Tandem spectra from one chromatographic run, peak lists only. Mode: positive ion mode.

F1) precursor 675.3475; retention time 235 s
strong (>30%): 675.3552
medium (5-30%): 513.3051 673.2495
weak (<5%): 159.9697 199.0236 229.1075 259.1732 293.1666 293.2163 301.1490 339.1600 342.9195 356.0925 413.2389 437.1766 459.3914 543.0768 550.1720 553.2534 555.2434 569.2630 587.2509 590.5721 616.7282 620.9310 633.0643 659.2047 672.2672

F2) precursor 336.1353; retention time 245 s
strong (>30%): 268.1208 284.1337 291.1424
medium (5-30%): 203.0923 217.1011 218.1115 223.0954 231.0991 232.1076 238.0884 238.1092 239.1177 252.1093 253.1164 259.1140 260.1227 263.1287 267.1125 275.1312 290.1337 293.1360 297.1231 300.1521 306.1290 320.1272
weak (<5%): 239.1080 276.1203 281.1088

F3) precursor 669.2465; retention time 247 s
strong (>30%): 669.2509
medium (5-30%): 150.0555 184.0713 269.9902 284.1765 326.2242 345.0378 437.1902 478.2367 507.2377 508.2062 521.2129 523.2342 525.2476 526.2595 533.2204 534.2180 537.2488 551.2228 553.2424 582.2504 584.2427 593.2322 594.2292 600.2529 639.8817 643.6273 647.2168

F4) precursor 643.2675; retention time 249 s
strong (>30%): 643.2759
medium (5-30%): 524.2319 526.2480 584.2631 641.2601
weak (<5%): 207.8849 228.9631 330.0203 339.6588 355.1958 403.2688 439.1843 460.2025 497.2204 512.2401 525.2460 527.2186 536.2237 545.3779 554.2582 571.2632 571.6913 572.9387 583.2477 585.2661 586.2624 611.1224 621.7449

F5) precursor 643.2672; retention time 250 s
strong (>30%): 643.2761
medium (5-30%): 525.2461 553.2432 554.2442 584.2586 585.2693
weak (<5%): 138.1008 209.1263 232.1176 306.0869 315.1140 328.2477 329.3122 343.1262 345.2121 466.2459 469.2296 512.2300 551.2347 554.2081 567.2614 568.2587 586.2446 600.2980 627.2502 640.2854 641.2592 641.4088

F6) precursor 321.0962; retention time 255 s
strong (>30%): 285.1237 321.0990
medium (5-30%): 287.1228
weak (<5%): 116.8618 146.8167 162.9689 175.9132 208.9480 215.9263 221.0857 226.9592 249.0640 254.1110 255.1653 262.9837 264.1273 275.1289 283.1212 286.1273 286.2068 288.1233 291.1397 301.1804 302.1066 302.1447 308.0956 315.1211 319.2279

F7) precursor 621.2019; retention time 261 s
strong (>30%): 321.0989 323.0971
medium (5-30%): 285.1219 286.1393 287.1169 322.1018 324.0995 325.0948
weak (<5%): 97.0928 117.8555 143.1863 161.9188 224.0395 226.9500 266.8703 289.1802 291.9380 302.2033 318.2124 326.0964 366.8601 406.9525 419.0197 473.7480 477.9761 492.8784 602.0992 618.3109

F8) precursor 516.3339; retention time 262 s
strong (>30%): 516.3378
medium (5-30%): 115.0232 188.1053 219.0958 222.1936 242.9246 269.7518 272.1633 290.1702 314.2666 321.1003 349.1980 354.1801 383.2302 384.9540 385.2467 403.2570 411.1423 415.9458 420.1529 428.1487 446.1343 471.0059 495.1961 495.3732 502.2488 507.5161 514.3254

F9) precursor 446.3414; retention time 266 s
strong (>30%): 446.3471
medium (5-30%): 236.1497 237.1519 428.3390
weak (<5%): 227.1003 259.1032 264.0887 278.8883 282.6863 283.0813 285.2450 292.8981 320.8951 355.2522 368.4060 373.2074 384.3529 385.3530 388.8257 388.9082 393.1344 400.1174 411.2075 411.9947 421.2025 425.6823 431.2969 444.1691

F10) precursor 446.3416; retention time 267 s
strong (>30%): 446.3458
medium (5-30%): 236.1498 428.3349 429.3463
weak (<5%): 109.0710 211.2067 218.1074 237.1517 238.1566 254.2888 268.9063 288.1156 307.1220 307.2057 321.1053 329.1102 334.0238 339.1789 340.0627 344.1778 353.0092 355.2508 359.2356 364.1593 378.6786 383.8464 385.6615 396.1664

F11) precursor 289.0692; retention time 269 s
strong (>30%): 253.0959 289.0725
medium (5-30%): 144.1021 254.0970 255.0918 256.0950 260.0551 273.2183
weak (<5%): 116.1057 147.1205 158.1152 165.9726 170.9548 189.1740 201.1236 202.0248 208.9536 211.1137 217.1414 219.0104 220.9322 224.2063 227.0520 234.1228 244.0891 264.8683 271.1132 280.9154

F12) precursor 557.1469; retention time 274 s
strong (>30%): 289.0729 291.0709
medium (5-30%): 253.0963 254.0966 255.0936 290.0786 292.0760 293.0699 516.7939
weak (<5%): 117.0728 145.9885 159.0226 161.1299 167.9115 233.0921 245.0854 246.2269 256.0981 286.1430 288.9213 291.1569 295.1672 329.2668 360.8782 373.1882 408.2428 536.5229 555.1601

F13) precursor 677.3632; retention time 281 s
strong (>30%): 677.3682
medium (5-30%): 237.1440 301.2149 309.2073 374.2496 573.2390 574.7790 592.7994 600.2649 607.7624 635.8068 641.4844 653.4750 655.2313 671.8033
weak (<5%): 86.0344 183.0551 399.8504 404.1835 407.1937 422.8987 492.8521 516.3261 596.7499 601.8163 604.5190 633.7060 657.2143

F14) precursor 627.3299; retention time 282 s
strong (>30%): 120.0806 142.0879 170.0813 174.1283 275.1719 353.1700 354.1751 500.2400
medium (5-30%): 111.0811 112.1243 140.9379 142.1197 166.0907 183.1007 281.1793 290.3153 405.4209 419.2239 481.7299 505.2150 508.8984 521.2140 533.2072 539.2284 544.7346 569.2375 593.6189 610.3411

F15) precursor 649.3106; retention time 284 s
strong (>30%): 223.0968 266.1026 266.9619 270.9828 351.2060 351.2545 354.0498 375.1594 452.2931 476.2081 484.2470 505.2021 522.2281 538.5939 550.7384 552.2739 553.2739 563.2431 579.7524 588.1582 593.2705 594.3276 621.3194 622.3366 632.2351
medium (5-30%): 316.1646 480.2405 642.1056

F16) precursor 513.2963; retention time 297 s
strong (>30%): 513.3032
medium (5-30%): 338.2685
weak (<5%): 107.9663 238.0894 243.9425 248.0543 301.0602 361.1775 370.6635 378.9194 391.9797 404.2685 413.2525 419.8850 425.6584 426.9279 429.1553 451.1346 470.2000 474.2130 475.1625 476.1433 476.2823 478.1951 504.6748 510.2964 510.7955 511.4389

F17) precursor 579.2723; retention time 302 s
strong (>30%): 353.2664 579.2806
medium (5-30%): 230.9997 354.2675 562.2672
weak (<5%): 179.1081 184.0770 187.0263 251.0875 263.1064 265.1407 286.1732 314.2775 319.9794 331.2762 337.2100 372.0625 454.1906 475.8471 484.2183 510.5471 520.3511 521.0712 537.0241 539.1060 541.3446 546.7241 577.3010

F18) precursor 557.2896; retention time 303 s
strong (>30%): 239.2369 313.2728 331.2821
medium (5-30%): 95.0870 97.1046 118.8602 123.1174 187.1732 194.9990 211.0705 239.9040 240.2415 257.2494 274.0638 289.0757 296.2039 300.3004 314.2785 332.1786 332.2878 463.0418 465.2441 504.7543 536.2451 539.2734
weak (<5%): 174.0285 234.0013 315.2912

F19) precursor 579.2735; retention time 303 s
strong (>30%): 353.2647 579.2803
medium (5-30%): 230.9958 242.2740 354.2710
weak (<5%): 185.0585 198.2359 208.0688 243.0552 271.0971 288.9167 322.1617 331.2944 356.2884 372.9806 392.0618 403.9198 417.1932 480.1851 483.2292 489.8705 493.2104 514.1102 516.3552 530.6654 540.2526 561.2746 570.2465

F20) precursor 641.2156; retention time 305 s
strong (>30%): 641.2235
medium (5-30%): 314.3148 451.2314 464.2176 495.2001 496.2084 509.1798 510.1846 510.2172 520.2067 537.2102 554.2131 555.2184
weak (<5%): 145.0475 288.9169 345.6971 408.2229 413.2966 521.2034 522.1799 553.2278 565.5710 581.2011 582.2077 596.2308 596.2708 623.2548 639.4122

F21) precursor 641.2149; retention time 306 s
strong (>30%): 509.1830 510.1828 554.2145 555.2156
medium (5-30%): 234.1142 341.1133 449.2035 457.3465 482.1891 495.1996 496.2105 498.9210 510.2282 519.2001 520.2100 521.2115 524.2582 535.2277 537.2117 550.2527 554.0029 556.2214 570.2482 581.2061 582.2012 596.2531 597.2489 622.2622

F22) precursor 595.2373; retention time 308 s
strong (>30%): 595.2459
medium (5-30%): 182.9972 246.9573 264.9698 282.9821 440.9759
weak (<5%): 124.9904 189.0129 198.9847 203.0334 211.9853 219.0166 263.1260 314.2072 317.1524 330.8962 381.2195 395.1731 467.2052 468.2036 480.9225 481.0927 526.6255 549.6366 567.5318 573.2206 582.4913 584.0436

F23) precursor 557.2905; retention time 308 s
strong (>30%): 239.2380 313.2737 314.2778 331.2827
medium (5-30%): 44.9461 95.0839 96.0994 109.0274 109.1022 113.1318 123.1153 127.1488 171.0670 190.9961 241.2438 242.2587 254.1367 259.2699 275.2557 311.7182 312.9245 332.2888 362.1762 376.0539 415.8816 465.2845 537.0061 539.3698

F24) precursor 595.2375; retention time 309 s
strong (>30%): 595.2460
medium (5-30%): 110.9789 183.0041 224.0249 239.0080 243.1483 246.9629 250.1866 264.9680 265.0112 268.1531 295.1922 313.1955 327.1745 333.1152 370.8813 382.1563 383.1684 417.2136 438.1720 450.1791 454.7040 459.3838 500.0799 505.8370 545.8639 564.1706 569.0543

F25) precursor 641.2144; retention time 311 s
strong (>30%): 641.2216
medium (5-30%): 163.0554 226.9573 457.9730 467.9623 493.2120 502.2182 509.1788 509.2238 520.2082 521.8003 529.8956 539.4804 545.0970 554.2162 555.2308 564.2556 571.1307 595.2430 596.2515 596.2888 597.2402 598.1658 604.2701 614.5123 622.2711 627.1560 639.2410

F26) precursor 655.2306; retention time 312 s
strong (>30%): 163.0607 273.1295 313.2729 331.2855 437.8561 479.0047 481.1543 523.1293 523.2002 525.2233 533.2114 534.2227 539.2371 540.2345 568.2310 569.2419 582.5063 638.2340
medium (5-30%): 123.0734 187.0457 326.1786 509.6896 519.2087 524.2452 553.2026 570.2303 601.2764 602.7211

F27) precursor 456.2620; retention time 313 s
strong (>30%): 155.0999 166.0936 177.1192 199.1281 323.2096 389.2092 453.2868
medium (5-30%): 133.0822 135.0083 155.0751 165.0923 199.0271 209.1182 251.1226 257.1149 261.0419 279.2510 287.8830 331.1609 335.1490 346.6600 357.1534 382.0790 399.3739 413.2766 439.1771 453.3435 454.6665

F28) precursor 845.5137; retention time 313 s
strong (>30%): 845.5222
medium (5-30%): 301.2052 313.2734 325.2090 332.1248 477.1294 501.1180 509.2719 521.1467 542.2441 558.8005 638.7821 653.1866 663.2289 679.1178 684.6104 684.9957 687.8633 697.8890 707.1246 725.2149 750.3048 750.4792 760.2692 775.7604 801.6180 816.3624 843.3623

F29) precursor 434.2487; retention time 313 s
strong (>30%): 434.2543
medium (5-30%): 133.0867 163.0709 209.1095 234.1052 253.9403 276.1338 278.2111 287.1845 288.9393 297.1299 348.1845 352.0720 355.8233 367.1966 367.7116 372.1745 377.3791 388.1450 396.6901 405.1572 407.1985 411.1636 415.2370 419.4324 431.3222 431.7526 432.2609

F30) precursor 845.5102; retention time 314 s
strong (>30%): 326.2181 353.9151 397.1102 439.1311 446.7198 462.9569 469.8115 471.1755 485.1215 537.3155 551.2991 585.2807 591.8900 595.2645 603.9772 614.8929 667.3246 675.7510 692.3013 726.2119 733.8630 753.1636 758.4156 809.3440 839.7540 841.4041 841.5773 842.5786

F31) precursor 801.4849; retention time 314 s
strong (>30%): 801.4967
medium (5-30%): 151.1060 169.0818 321.0522 345.0353 451.2570 456.1017 471.1193 472.9222 478.2427 501.7417 526.8726 579.0436 601.2488 632.3954 633.1062 641.2085 662.3168 666.4921 668.8986 678.0912 680.7573 686.2305 707.2937 724.3629 734.7366 736.4421 784.8488

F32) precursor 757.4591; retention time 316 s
strong (>30%): 757.4674
weak (<5%): 173.1032 199.0690 220.9321 226.9445 349.1652 357.1473 358.1956 371.1575 377.2705 421.7542 482.8622 486.2966 535.3058 546.8596 551.1353 554.8415 627.7795 638.7615 643.1900 666.1835 675.1506 678.6920 697.1737

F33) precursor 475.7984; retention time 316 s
strong (>30%): 155.0700 165.0896 173.0771 182.0739 218.9106 236.1403 243.1612 270.0368 281.1361 292.1358 296.9924 303.2391 387.1600 395.0031 401.3445 407.1812 411.2224 411.7283 412.2299 413.8469 428.1725 434.2529 442.3016 443.8347 467.7888 468.4276 474.2038 475.8001

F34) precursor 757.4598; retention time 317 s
strong (>30%): 142.0553 184.0771 226.0430 234.1963 251.1255 279.2207 315.0367 417.2869 417.8318 419.2272 485.0904 485.9542 527.7587 547.2458 567.5744 580.2169 601.2410 615.7513 635.1904 645.1596 651.6813 670.7419 677.2255 696.3961 704.0948 714.3336 747.0370 753.5314

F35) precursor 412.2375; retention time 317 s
strong (>30%): 412.2425
medium (5-30%): 233.0830 246.1146 314.2142 371.1617 409.2383 409.7371
weak (<5%): 167.1080 189.0430 197.1950 212.1620 233.1195 243.1205 245.7994 259.1192 272.1468 289.1299 323.1162 343.1745 344.9722 356.2059 366.1483 379.3257 392.7203 395.1810 409.1832 410.1549 410.2315

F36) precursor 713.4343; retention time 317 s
strong (>30%): 713.4442
weak (<5%): 186.0832 210.1235 315.2769 323.2522 407.1855 436.2497 440.0027 441.3102 457.2070 457.2538 510.9792 518.4376 578.8037 592.6790 594.7979 602.2906 604.4022 605.9198 607.4294 628.7819 637.9518 666.7999 668.4761 709.4064 709.4911 710.5198 711.4166

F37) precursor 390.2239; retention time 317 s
strong (>30%): 390.2290
medium (5-30%): 133.0682 139.0731 175.1461 177.1084 178.1215 209.1179 217.1006 221.1392 226.9444 232.0906 261.0577 278.1112 304.1025 314.0872 321.1804 323.8750 338.0988 346.9747 349.1870 350.1289 350.7398 350.9001 364.9916 367.6807 387.2176 387.7291 388.1865

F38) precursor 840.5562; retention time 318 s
strong (>30%): 107.8648 170.0353 177.1110 233.1959 277.2126 337.0969 427.2070 441.3144 714.7166 840.5676
medium (5-30%): 133.0841 211.1256 219.1727 335.2143 380.9242 407.1941 427.9518 442.9421 617.2435 652.2402 731.2448 761.8220 772.8081 780.4779 780.8504 781.3287 823.5341 824.5169

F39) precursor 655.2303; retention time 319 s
strong (>30%): 655.2391
medium (5-30%): 523.2030 524.2009 533.2169 539.2284 540.2383 541.2325 551.2288 553.2014 554.2151 568.2328 569.2326 595.2176
weak (<5%): 313.1781 341.0508 412.2575 469.5266 492.2212 506.2320 508.2013 516.2153 517.2467 521.1871 535.2211 536.1989 537.2192 596.2189 609.2346

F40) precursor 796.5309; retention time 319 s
strong (>30%): 796.5421
medium (5-30%): 150.0657 175.1014 209.1180 233.1913 234.2007 248.1606 275.2379 277.2208 278.2274 279.1177 301.7612 319.2219 362.9265 389.2223 439.1475 458.2459 471.0629 551.3175 576.6085 592.4659 623.4938 651.0516 699.7823 718.6216 755.3547 787.0186 794.7584

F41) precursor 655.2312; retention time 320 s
strong (>30%): 655.2409
medium (5-30%): 568.2316 569.2354
weak (<5%): 313.2696 331.2858 491.2042 504.2212 505.2398 507.2147 509.2212 523.2004 524.2031 525.2169 533.2242 534.2195 539.2294 540.2359 550.2194 551.2281 552.2281 553.2117 554.2170 555.2130 566.2217 570.2351 595.2164 596.2225 653.2328

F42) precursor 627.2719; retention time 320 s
strong (>30%): 625.3936
medium (5-30%): 465.2287 533.2499 538.2601 539.2617 627.2809
weak (<5%): 156.0678 175.0883 214.1173 394.3152 419.8723 451.2490 453.2133 466.2348 493.2482 496.2722 501.2289 536.2379 537.2438 550.7056 565.2784 583.2988 594.8563 605.0532 610.2619 618.1686 624.8859 625.2635

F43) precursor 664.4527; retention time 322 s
strong (>30%): 664.4624
medium (5-30%): 133.0889 147.0723 150.1022 183.1361 228.1331 229.1442 233.1892 234.1994 246.0990 277.2109 278.2175 333.2425 339.2524 453.3346 463.2135 534.8593 549.7019 550.1919 552.2056 563.2637 607.1892 628.5974 645.8372 647.4394 648.3885 648.4950 655.1404

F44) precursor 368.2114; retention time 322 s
strong (>30%): 365.2093 365.7066
medium (5-30%): 132.0533 160.0532 178.1215 186.0860 215.0209 229.1110 259.1001 262.1005 267.0821 267.1309 287.1525 290.1799 298.8403 309.0992 313.2027 320.1007 327.1918 335.1196 338.0923 345.2046 348.1693 351.0306 356.1082 358.7042 364.8624 366.2150

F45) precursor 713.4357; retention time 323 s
strong (>30%): 713.4458
weak (<5%): 710.4970

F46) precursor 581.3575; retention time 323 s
strong (>30%): 581.3658
weak (<5%): 140.0864 184.1065 200.1028 217.0713 224.9074 230.1332 243.1172 247.1167 259.1288 275.2050 303.1350 346.9190 347.1751 354.2616 371.1650 403.9759 452.0262 460.2970 469.2397 474.7714 478.9954 508.9883 510.2776 553.6279 566.1008 571.4574 579.2744

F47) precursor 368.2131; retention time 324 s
strong (>30%): 365.7140 368.2166
medium (5-30%): 195.0602 241.1046 252.0819 252.1230 259.1000 264.9399 267.0755 267.7557 272.0942 283.0779 286.0757 290.1120 298.0942 303.1142 315.1850 319.9404 327.1877 328.0966 328.2048 338.0987 343.1192 344.1216 345.1126 365.1179 365.2018 366.2108

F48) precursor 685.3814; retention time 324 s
strong (>30%): 288.9167 305.1687 306.9059 339.2193 351.2319 384.0610 431.0117 450.1454 459.2175 468.2293 468.3930 519.7341 551.2238 551.8594 554.2071 569.2396 573.2347 595.2391 596.2741 598.2487 604.0744 641.3643 645.3870 651.7523 682.3776

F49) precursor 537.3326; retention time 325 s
strong (>30%): 537.3393
weak (<5%): 133.0842 135.0034 141.0465 141.0914 155.0723 170.0948 171.0613 183.1036 186.0876 199.0968 200.1015 271.1527 274.8517 287.1417 303.1313 310.1529 317.7052 361.7517 405.2244 425.2161 455.2725 455.4084 466.8778 472.1341 501.3174 517.3655 528.1468

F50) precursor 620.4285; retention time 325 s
strong (>30%): 620.4352
medium (5-30%): 133.0875 150.1045 165.0935 168.0997 177.1128 178.1165 200.1110 233.1902 243.1357 321.1729 323.2519 340.0772 375.1951 391.2070 426.0762 559.3875 603.4092 604.4118 605.4186
weak (<5%): 226.9502 237.1471 275.0332 277.2207 297.1910 425.0869 471.1833 491.6512

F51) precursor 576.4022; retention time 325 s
strong (>30%): 233.1902 559.3837 576.4095
medium (5-30%): 127.0409 147.0844 148.0853 166.0958 177.1127 178.1172 199.0996 215.0976 215.1228 221.1291 254.2284 275.2345 277.2143 278.2205 297.1533 321.2407 447.2602 453.1943 478.0199 533.8605 543.3279 555.4550 560.3895 561.3970 561.9556

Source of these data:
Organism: Cyanobacteria
Acquired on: maXis
Preparation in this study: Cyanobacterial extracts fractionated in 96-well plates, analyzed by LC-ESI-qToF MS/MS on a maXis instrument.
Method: LC-ESI-qToF MS/MS, maXis
Study: Cyanobacteria
Accession: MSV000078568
